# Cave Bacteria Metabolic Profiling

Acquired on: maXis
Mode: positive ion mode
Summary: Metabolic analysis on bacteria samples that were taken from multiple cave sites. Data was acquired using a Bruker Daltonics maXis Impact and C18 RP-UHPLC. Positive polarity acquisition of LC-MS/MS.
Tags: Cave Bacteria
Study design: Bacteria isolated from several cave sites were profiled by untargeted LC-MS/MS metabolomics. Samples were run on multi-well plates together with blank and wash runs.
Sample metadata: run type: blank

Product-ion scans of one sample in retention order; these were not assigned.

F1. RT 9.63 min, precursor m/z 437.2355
-----
141.974|10
145.060|10
155.079|9
156.083|10
160.990|10
170.010|9
172.097|13
183.122|10
210.069|10
211.058|10
211.142|15
211.162|11
216.979|9
219.095|10
235.117|9
246.891|9
265.974|9
271.091|9
273.896|13
300.185|9
303.937|9
307.339|11
319.042|9
332.152|9
335.005|15
339.221|13
347.115|10
363.283|9
364.330|9
372.844|11
385.110|10
390.831|13
392.180|10
420.122|9
431.669|15
437.235|100
-----

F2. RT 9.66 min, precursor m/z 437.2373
-----
108.963|13
110.073|10
122.067|9
129.102|11
130.084|9
167.096|10
172.092|10
179.051|11
186.031|9
186.055|10
189.920|9
194.126|9
195.980|11
214.125|10
226.103|16
229.102|10
235.986|9
240.126|11
240.946|12
241.088|10
243.021|12
279.146|9
287.787|9
294.936|11
295.185|10
302.936|9
302.974|10
314.112|9
357.219|9
360.946|9
385.805|17
390.214|10
397.893|9
421.072|11
423.727|11
437.234|100
-----

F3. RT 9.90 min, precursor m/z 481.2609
-----
110.070|6
129.070|6
130.088|6
140.998|6
142.997|8
144.066|7
146.060|7
149.086|8
152.008|8
155.003|8
177.075|7
195.082|6
203.180|6
204.939|6
212.125|6
235.079|7
271.071|7
283.051|7
285.088|7
288.924|8
289.123|8
300.929|6
301.026|6
306.065|7
314.870|6
321.027|8
328.085|7
329.927|7
336.028|9
337.104|8
402.673|7
422.194|6
441.130|8
473.554|6
474.727|8
481.261|100
-----

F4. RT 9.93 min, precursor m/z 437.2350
-----
95.056|11
100.991|11
123.042|9
129.966|11
130.090|10
143.999|10
158.077|10
160.992|12
173.959|9
174.899|10
196.066|9
234.084|10
240.055|9
240.083|23
244.862|10
259.165|10
266.139|9
271.903|9
285.168|9
286.086|9
288.116|9
293.081|10
326.851|13
328.323|9
338.924|9
342.204|10
342.970|9
344.118|13
350.654|9
353.896|11
361.278|14
387.149|12
404.966|9
422.174|11
434.511|9
437.238|100
-----

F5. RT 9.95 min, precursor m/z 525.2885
-----
141.092|8
144.076|9
186.915|11
197.125|12
201.100|9
213.114|8
217.081|8
228.128|9
232.963|10
238.045|9
241.097|8
244.085|8
254.098|10
259.011|8
270.136|8
271.022|9
275.049|11
277.080|8
289.357|8
293.112|11
294.983|8
308.808|8
323.947|8
329.242|9
336.007|8
353.986|9
357.243|8
367.136|9
375.093|8
404.802|12
438.866|9
459.813|8
466.766|12
499.798|9
523.284|8
525.288|100
-----

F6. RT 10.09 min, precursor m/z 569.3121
-----
111.038|10
124.076|10
130.081|8
168.131|9
172.097|9
179.035|9
191.039|9
195.046|8
195.104|9
212.084|8
220.040|9
255.100|9
266.158|10
273.098|9
282.079|10
313.232|10
326.844|11
330.168|10
337.820|9
341.231|8
349.304|9
355.232|9
366.058|10
371.034|11
372.192|10
382.221|8
394.206|9
411.040|8
432.169|8
445.045|9
459.975|9
491.063|8
500.122|10
518.835|8
547.710|9
569.312|100
-----

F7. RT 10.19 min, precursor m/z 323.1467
-----
115.985|6
130.084|6
135.117|8
137.128|7
139.989|6
144.083|6
157.188|7
161.105|5
172.100|11
174.027|7
175.107|6
187.089|7
199.005|6
202.079|6
206.083|8
211.116|9
214.046|6
215.033|7
227.984|7
232.999|7
236.211|7
240.980|7
244.026|7
249.110|7
251.128|24
252.131|6
256.009|5
278.023|14
279.232|6
285.112|6
285.176|6
287.150|6
287.278|8
308.034|14
321.198|7
323.147|100
-----

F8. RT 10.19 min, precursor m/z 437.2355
-----
95.084|6
111.084|8
119.049|6
130.087|7
132.102|7
152.126|7
155.067|7
165.045|9
186.964|6
198.081|7
205.037|7
207.060|6
211.035|7
211.107|6
212.087|11
215.193|7
245.067|6
255.107|10
271.094|7
284.163|6
290.128|8
295.206|7
303.113|7
310.918|8
319.220|7
325.204|7
326.205|6
347.234|7
367.174|6
399.210|8
399.794|7
401.194|8
414.210|7
419.148|7
435.224|7
437.237|100
-----

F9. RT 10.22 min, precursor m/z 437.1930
-----
80.937|9
116.071|11
130.080|18
133.946|10
136.059|8
140.083|12
149.057|8
151.078|10
158.089|13
159.008|11
161.100|8
171.090|11
172.978|9
177.048|9
178.047|12
184.880|9
211.937|10
212.090|17
213.114|12
214.110|11
226.067|10
228.047|11
237.111|11
244.881|10
249.117|10
254.178|13
293.064|9
303.123|8
317.164|9
319.121|9
321.159|8
350.386|11
371.176|9
376.256|10
392.377|9
437.195|100
-----

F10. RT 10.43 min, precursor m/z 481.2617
-----
130.086|7
139.964|6
148.984|7
158.963|6
164.073|8
172.096|18
180.055|5
187.041|5
188.815|5
201.072|6
206.883|5
212.154|6
237.022|5
240.083|6
244.940|5
250.153|6
254.100|5
256.268|6
295.131|6
301.203|5
332.152|6
336.058|6
339.185|7
352.178|6
365.953|5
368.245|6
385.271|5
399.175|5
416.208|7
417.202|6
424.117|7
432.005|7
435.266|6
465.265|6
479.243|9
481.263|100
-----

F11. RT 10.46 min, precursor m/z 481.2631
-----
100.041|6
158.102|5
163.110|7
167.063|7
172.094|13
173.137|7
173.983|7
184.885|5
193.078|5
211.142|6
213.082|5
223.136|6
229.162|6
237.013|7
241.141|5
243.967|7
249.114|6
249.186|6
254.096|10
260.238|5
268.962|5
273.197|5
275.125|5
287.174|9
323.168|7
325.135|6
336.255|5
343.117|5
359.121|6
369.150|5
373.782|6
414.401|5
422.211|5
479.260|6
479.387|6
481.261|100
-----

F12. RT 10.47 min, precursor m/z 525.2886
-----
121.101|6
143.004|6
158.988|6
163.003|8
163.150|6
172.097|7
194.109|6
208.106|5
209.010|6
209.830|7
224.129|5
226.079|7
231.131|8
244.884|6
245.071|6
245.105|6
251.057|7
252.132|7
254.100|16
256.131|8
271.124|9
277.216|7
295.035|6
295.119|6
296.289|8
301.149|13
306.243|7
323.196|7
329.084|6
386.216|6
401.024|6
436.208|7
446.708|7
497.787|6
523.337|6
525.290|100
-----

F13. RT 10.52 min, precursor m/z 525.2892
-----
128.063|7
136.064|5
158.032|5
162.144|7
172.102|5
184.890|7
186.111|5
190.106|7
235.117|7
236.172|5
245.124|5
249.104|6
249.139|6
251.166|5
252.884|6
291.135|5
296.002|6
301.147|6
304.839|6
308.226|5
314.180|6
339.210|5
381.337|6
383.257|5
408.736|5
429.229|5
431.930|7
454.252|5
473.759|6
486.025|7
492.149|5
521.343|6
523.258|6
523.294|5
523.480|7
525.287|100
-----

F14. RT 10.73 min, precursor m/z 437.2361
-----
50.951|7
95.086|7
97.100|9
98.984|8
111.113|7
121.103|9
139.158|8
147.122|7
149.025|7
149.096|8
152.059|7
163.049|7
163.112|7
172.099|9
184.888|8
186.112|14
191.776|7
197.137|7
202.111|7
206.043|9
217.158|7
219.166|7
222.118|7
241.076|8
263.193|7
282.875|8
297.236|9
298.202|8
317.132|7
363.246|7
379.212|8
390.364|8
421.296|8
435.273|14
435.308|11
437.237|100
-----

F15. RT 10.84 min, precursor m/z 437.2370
-----
105.071|8
127.073|8
135.122|10
143.090|10
182.931|9
184.913|8
197.131|10
203.073|8
207.209|10
214.259|10
215.066|8
241.184|9
252.868|9
259.130|10
270.009|9
279.767|8
293.249|8
296.115|9
303.113|9
305.245|9
319.263|9
324.176|9
325.211|13
330.705|9
334.166|9
336.915|8
345.237|9
389.293|12
393.220|8
419.356|10
434.321|10
435.142|9
435.214|15
435.299|19
435.336|8
437.238|100
-----

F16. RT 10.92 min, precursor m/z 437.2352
-----
101.061|7
105.071|14
140.072|5
151.120|5
162.909|6
163.145|6
164.932|6
183.084|6
184.888|8
193.194|5
214.256|5
215.176|6
224.063|9
233.230|8
250.163|6
252.878|5
267.240|6
274.190|5
285.176|6
285.216|5
285.811|7
295.199|6
303.127|8
321.316|6
322.132|6
346.794|5
359.324|5
368.100|7
389.308|5
391.228|6
397.239|5
403.296|5
404.015|7
434.326|5
435.399|6
437.236|100
-----

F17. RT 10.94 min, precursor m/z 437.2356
-----
117.068|6
123.078|8
135.115|8
137.095|8
137.132|8
138.140|9
155.144|7
158.067|7
166.137|8
182.893|8
183.138|7
184.890|14
185.888|10
189.123|9
210.034|7
229.201|7
252.874|13
267.210|7
271.252|8
297.159|8
298.167|9
321.244|8
326.198|7
344.207|10
344.786|7
346.791|9
373.257|9
375.351|8
380.246|7
391.362|12
393.366|8
394.230|11
398.139|8
399.286|9
435.215|7
437.233|100
-----

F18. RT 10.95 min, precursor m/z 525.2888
-----
133.091|5
158.079|7
160.913|7
161.017|6
162.906|5
172.098|5
179.107|6
182.888|5
184.889|11
191.116|5
205.063|8
212.047|6
222.089|8
225.918|7
252.873|15
254.100|7
259.242|7
309.175|6
346.785|6
347.330|9
357.202|6
371.793|5
372.161|5
375.205|6
385.216|7
385.259|5
417.409|5
433.203|6
437.209|5
440.328|7
477.825|6
522.593|8
523.280|7
523.351|5
523.468|6
525.290|100
-----

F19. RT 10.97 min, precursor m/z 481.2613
-----
111.115|6
123.115|7
130.086|7
157.096|7
158.937|8
162.906|5
163.112|6
165.103|6
167.078|8
172.100|7
173.093|6
184.885|5
193.199|6
225.207|6
233.248|5
238.097|7
243.145|6
254.090|6
284.809|6
299.170|6
312.111|5
334.180|6
343.221|16
348.053|6
348.116|7
364.808|9
399.242|6
399.369|6
421.288|5
438.311|6
443.419|6
455.315|8
478.346|6
479.244|9
479.321|6
481.261|100
-----

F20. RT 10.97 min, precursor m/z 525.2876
-----
98.098|7
109.105|6
111.122|6
130.090|8
147.117|7
161.090|7
161.135|9
172.101|10
177.114|7
184.890|11
186.109|13
203.064|7
207.206|6
219.148|6
221.142|6
248.928|8
290.969|7
300.840|7
304.062|7
331.127|7
333.272|6
354.244|6
371.134|6
400.808|8
438.153|7
443.800|8
447.729|7
455.361|7
460.799|6
481.412|8
483.346|6
485.393|6
522.600|8
523.284|9
523.405|6
525.289|100
-----

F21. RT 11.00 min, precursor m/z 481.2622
-----
111.107|8
121.066|6
135.115|5
138.011|5
162.901|5
171.121|5
172.095|18
174.994|5
177.051|8
185.059|5
190.904|6
199.146|5
219.080|6
233.154|5
240.884|5
254.114|8
259.206|7
272.921|5
285.807|5
289.289|5
302.919|5
309.179|5
323.976|5
335.289|5
343.219|8
349.174|5
361.161|6
371.806|6
389.339|5
399.004|6
416.297|5
434.226|6
435.222|5
453.357|5
479.309|5
481.261|100
-----

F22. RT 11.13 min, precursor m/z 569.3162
-----
99.099|10
138.060|8
158.960|8
162.906|8
164.150|10
167.079|8
172.095|8
184.888|21
197.109|8
205.120|8
211.093|8
212.091|11
217.943|8
226.880|10
226.950|13
226.998|10
231.966|12
235.025|10
240.080|8
252.207|11
256.223|10
280.872|9
283.279|8
284.817|14
294.223|10
300.840|9
301.216|10
344.764|8
347.801|9
351.041|8
355.255|8
429.167|8
521.352|8
562.973|10
567.306|11
569.315|100
-----

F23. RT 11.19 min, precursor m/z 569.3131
-----
148.984|10
158.080|7
158.965|8
162.995|8
163.112|10
165.162|8
172.098|9
184.886|22
186.123|8
192.903|8
202.894|8
226.949|7
240.887|7
245.002|9
253.035|8
267.129|9
285.834|7
286.321|9
301.210|19
302.148|8
308.892|13
312.314|9
329.238|11
329.310|7
342.781|9
343.219|9
344.236|9
352.801|8
368.832|8
399.274|8
449.349|7
477.390|8
478.233|8
479.525|8
525.344|8
569.314|100
-----

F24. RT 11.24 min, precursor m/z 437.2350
-----
123.122|9
141.000|7
150.097|5
151.066|6
159.115|7
161.070|7
162.906|7
167.076|6
169.800|6
171.121|5
177.128|7
184.889|26
186.895|6
188.946|5
198.997|6
219.039|5
241.903|5
252.883|6
254.888|6
258.055|5
271.952|9
292.258|7
300.323|6
301.202|6
302.148|6
305.269|7
338.141|7
340.206|7
348.157|6
351.183|6
373.243|7
377.383|9
389.296|7
431.265|7
435.231|7
437.236|100
-----

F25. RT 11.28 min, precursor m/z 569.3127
-----
148.979|7
158.960|10
162.009|9
162.914|9
172.092|11
182.899|18
184.889|15
186.892|12
187.027|9
211.029|8
224.864|9
226.953|20
239.849|8
251.141|8
251.173|10
252.033|11
252.276|10
254.196|7
254.872|8
257.076|9
261.120|9
302.822|9
345.277|8
345.902|11
346.782|10
358.860|11
362.927|7
378.059|8
399.726|7
408.960|8
505.488|8
567.101|9
567.234|8
567.293|11
567.452|9
569.314|100
-----

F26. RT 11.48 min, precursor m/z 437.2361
-----
107.869|8
130.086|10
131.959|10
135.006|8
141.960|10
145.130|9
155.010|11
174.997|12
182.040|9
184.889|13
185.013|9
191.000|7
192.120|11
200.863|7
210.011|7
213.108|9
215.033|6
222.092|8
225.228|9
236.903|7
247.901|9
249.057|9
252.128|8
259.824|8
261.104|11
267.799|7
283.115|8
304.686|10
305.825|9
305.867|8
333.167|7
357.029|8
393.173|8
432.488|9
435.314|7
437.237|100
-----

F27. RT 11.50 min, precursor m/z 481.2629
-----
44.962|4
139.982|4
145.909|4
172.099|11
174.088|6
180.984|5
184.890|7
185.890|5
187.122|6
194.076|5
240.089|5
244.840|5
251.037|6
252.128|6
254.111|5
267.071|4
280.859|5
294.202|6
304.929|4
313.127|5
320.795|5
322.878|4
325.781|6
327.268|5
348.294|5
352.753|6
377.839|5
381.026|6
388.183|5
399.131|5
399.266|5
405.827|6
439.277|5
445.414|5
479.234|4
481.261|100
-----

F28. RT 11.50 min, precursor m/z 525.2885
-----
111.082|6
111.978|7
121.077|6
169.052|8
177.986|8
182.896|6
184.891|13
196.053|6
220.994|6
226.869|6
252.878|5
252.994|8
257.210|8
261.050|8
265.880|7
284.824|7
290.986|8
294.881|8
301.147|5
302.172|6
307.165|6
341.021|7
346.893|9
366.903|6
372.783|6
374.916|6
400.976|6
419.132|7
437.113|6
439.869|7
444.408|6
478.242|7
482.887|8
503.520|7
522.594|15
525.288|100
-----

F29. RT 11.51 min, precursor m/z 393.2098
-----
123.128|8
128.069|8
130.997|8
139.982|15
140.001|8
149.022|10
150.024|10
152.067|10
158.995|10
163.148|12
164.925|8
172.092|10
184.884|10
195.066|8
195.110|9
199.000|8
202.934|11
213.108|9
226.016|8
237.922|11
240.875|8
248.217|10
259.117|12
275.287|10
278.960|10
312.185|8
313.167|9
313.208|8
316.095|8
331.182|8
333.149|8
334.140|8
354.382|10
374.166|11
391.259|8
393.208|100
-----

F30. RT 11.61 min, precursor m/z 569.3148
-----
162.020|9
162.998|6
172.098|7
173.087|8
177.032|9
178.065|7
185.887|7
212.087|8
213.050|7
218.957|7
242.844|6
250.096|6
251.078|7
254.101|7
256.913|9
258.033|7
292.167|9
293.793|10
302.193|6
303.972|11
304.984|9
306.827|6
331.840|9
337.104|8
346.804|8
353.242|8
359.927|7
375.054|11
390.053|7
393.898|7
409.064|6
422.280|8
431.698|8
467.354|8
486.226|6
569.313|100
-----

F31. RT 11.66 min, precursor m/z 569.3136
-----
122.994|10
170.080|6
172.101|12
184.891|11
191.031|7
219.116|7
220.944|9
224.876|9
226.950|10
231.089|8
244.843|6
246.101|9
249.110|6
271.026|7
303.144|7
308.861|7
310.123|8
325.014|7
345.065|10
346.827|8
352.969|7
364.953|10
370.212|7
371.889|7
397.065|7
401.956|9
412.210|8
413.297|8
428.347|8
432.798|7
434.909|9
474.892|8
486.967|10
526.776|7
567.308|8
569.316|100
-----

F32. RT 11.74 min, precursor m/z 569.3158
-----
106.962|11
148.001|7
158.962|8
159.964|13
160.188|8
164.918|11
178.910|9
183.125|8
184.888|9
186.115|8
187.125|9
217.914|11
218.927|8
226.949|9
271.107|7
291.233|8
298.971|8
306.886|10
311.139|10
320.845|10
328.146|11
333.116|9
351.171|10
353.264|10
357.036|7
368.451|12
392.715|8
398.805|8
403.958|8
408.944|8
410.159|10
432.748|7
435.519|9
439.864|10
446.111|9
569.314|100
-----

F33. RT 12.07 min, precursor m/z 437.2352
-----
136.082|14
159.093|9
185.010|10
189.917|10
192.912|9
210.856|9
218.945|12
220.855|9
230.894|19
232.829|9
232.923|18
260.818|9
273.962|11
278.856|9
278.943|9
282.884|10
283.834|9
305.867|14
307.998|9
308.975|11
320.272|10
329.195|10
344.255|9
358.337|9
360.368|9
366.853|11
367.886|10
373.005|14
373.254|11
377.854|11
382.330|14
393.097|9
399.834|10
412.844|10
422.741|9
437.235|100
-----

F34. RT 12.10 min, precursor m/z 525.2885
-----
141.993|9
158.079|16
170.905|11
174.902|10
186.025|10
192.906|14
210.882|10
233.926|10
250.958|9
278.969|10
288.985|9
320.140|10
325.774|10
349.958|13
358.841|10
370.874|11
398.809|10
399.810|11
402.114|10
422.414|11
430.526|10
437.832|12
458.267|11
459.140|16
461.434|12
466.186|9
468.790|12
471.337|11
477.803|10
488.749|10
490.750|10
501.184|11
512.767|14
518.527|10
520.412|10
525.289|100
-----

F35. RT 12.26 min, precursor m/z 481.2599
-----
140.920|9
143.992|10
172.095|18
188.916|12
202.908|10
214.916|10
219.118|13
227.096|10
230.888|13
232.928|42
232.957|9
233.938|9
235.123|9
248.905|25
249.003|11
263.738|9
267.083|10
284.903|9
297.875|10
297.954|9
324.788|13
324.882|10
328.834|8
340.334|9
349.846|9
370.047|12
379.099|10
384.814|9
394.841|9
395.007|10
418.277|9
447.787|9
452.794|9
454.661|10
473.813|9
481.263|100
-----

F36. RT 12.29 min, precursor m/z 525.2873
-----
84.002|12
135.073|12
160.883|11
203.072|14
214.918|25
216.920|12
218.915|12
228.170|11
229.159|12
230.838|12
250.943|14
289.935|11
320.962|11
339.898|11
343.197|11
359.244|11
360.662|12
366.834|20
395.861|11
421.842|11
425.832|11
426.481|12
431.008|17
434.312|11
438.385|15
441.122|18
443.314|13
444.152|11
447.846|14
478.698|11
482.258|12
482.319|12
485.296|12
517.129|11
522.245|13
525.287|100
-----

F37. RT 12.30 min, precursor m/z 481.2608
-----
156.889|13
172.100|9
174.903|14
187.800|8
214.101|8
214.921|10
214.951|8
215.914|8
220.908|8
230.889|24
252.949|9
265.112|9
266.908|14
268.915|8
301.982|8
302.960|10
303.123|9
315.081|9
318.815|8
322.866|10
337.177|9
346.323|9
353.305|9
393.050|9
394.312|8
401.137|10
404.294|8
418.331|9
420.354|9
437.283|9
440.121|8
442.260|8
457.110|9
470.376|8
475.728|9
481.260|100
-----

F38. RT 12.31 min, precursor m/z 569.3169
-----
120.081|14
142.975|12
156.116|13
166.214|12
173.098|12
178.084|13
186.904|16
186.926|14
214.921|16
232.928|13
244.125|12
247.166|12
294.014|14
294.922|12
298.149|12
335.901|17
340.111|14
358.269|13
364.072|12
386.860|12
396.161|14
415.453|12
419.836|12
423.375|12
431.698|12
439.514|15
443.499|12
470.039|12
471.359|12
479.285|15
484.776|14
490.768|12
491.918|13
511.467|13
553.793|12
569.311|100
-----

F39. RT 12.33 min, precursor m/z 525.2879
-----
162.101|10
171.111|12
214.920|20
218.011|9
222.860|10
232.938|13
233.999|10
266.937|11
274.927|10
278.097|10
311.311|11
313.216|13
322.749|9
322.866|9
330.155|9
332.293|11
342.796|10
343.344|10
356.848|10
375.821|10
380.382|10
381.320|10
407.466|11
421.475|10
428.244|9
439.960|11
449.792|10
457.948|10
461.452|10
462.259|11
465.247|12
481.242|11
502.913|10
503.756|9
517.722|9
525.286|100
-----

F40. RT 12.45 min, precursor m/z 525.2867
-----
156.126|7
168.946|7
172.097|13
188.918|7
227.093|8
248.909|7
272.139|7
279.152|8
285.995|7
287.931|10
297.244|9
313.862|8
318.826|11
320.162|8
322.878|11
326.100|8
367.409|7
371.398|7
375.770|8
379.235|8
381.258|7
383.828|7
388.754|8
396.759|9
398.202|9
401.835|10
405.470|8
413.252|8
418.074|7
428.816|7
437.844|8
441.333|8
454.827|9
495.177|9
514.799|8
525.291|100
-----
